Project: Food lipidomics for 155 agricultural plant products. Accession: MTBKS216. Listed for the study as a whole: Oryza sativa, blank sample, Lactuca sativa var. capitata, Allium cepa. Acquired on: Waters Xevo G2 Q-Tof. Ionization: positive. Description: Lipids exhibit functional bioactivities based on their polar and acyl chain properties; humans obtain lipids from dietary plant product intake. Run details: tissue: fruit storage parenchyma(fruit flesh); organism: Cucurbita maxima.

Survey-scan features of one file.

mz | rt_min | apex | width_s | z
830.689 | 6.55 | 2.6e2 | 2 | -
188.960 | 6.56 | 7.7e2 | 2 | -
757.554 | 6.56 | 5.8e2 | 4 | -
759.573 | 6.56 | 5.7e2 | 2 | -
1052.809 | 6.56 | 4.7e2 | 2 | -
1055.776 | 6.56 | 4.0e2 | 3 | -
780.551 | 6.56 | 3.6e2 | 5 | -
868.706 | 6.56 | 3.2e2 | 5 | -
575.517 | 6.56 | 3.0e2 | 1 | -
871.583 | 6.57 | 6.6e2 | 4 | 1
864.658 | 6.57 | 4.4e2 | 2 | -
872.712 | 6.57 | 2.8e2 | 4 | -
696.695 | 6.57 | 6.9e2 | 2 | -
913.708 | 6.57 | 3.6e2 | 3 | -
696.679 | 6.58 | 5.8e2 | 2 | -
767.580 | 6.58 | 4.4e2 | 2 | -
714.500 | 6.58 | 7.8e2 | 2 | 1
767.612 | 6.58 | 3.8e2 | 3 | -
756.547 | 6.59 | 1.1e3 | 2 | -
780.563 | 6.59 | 5.7e2 | 1 | -
171.149 | 6.59 | 5.2e2 | 3 | -
812.617 | 6.59 | 5.0e2 | 4 | -
671.469 | 6.59 | 5.0e2 | 2 | -
392.278 | 6.59 | 4.2e2 | 2 | -
760.577 | 6.59 | 7.7e2 | 4 | -
1032.789 | 6.59 | 5.1e2 | 3 | -
847.663 | 6.59 | 4.5e2 | 1 | -
697.691 | 6.59 | 3.7e2 | 3 | -
885.751 | 6.59 | 3.6e2 | 3 | -
782.541 | 6.59 | 3.5e2 | 2 | -
884.735 | 6.60 | 8.5e2 | 5 | -
1460.977 | 6.60 | 5.6e2 | 3 | -
1033.809 | 6.60 | 4.7e2 | 3 | 1
1001.806 | 6.60 | 4.4e2 | 2 | -
1000.803 | 6.60 | 4.4e2 | 2 | -
892.518 | 6.60 | 3.6e2 | 1 | -
1051.833 | 6.60 | 3.1e2 | 2 | -
713.499 | 6.60 | 3.0e2 | 1 | -
595.471 | 6.60 | 2.4e2 | 4 | -
842.648 | 6.60 | 4.7e2 | 2 | -
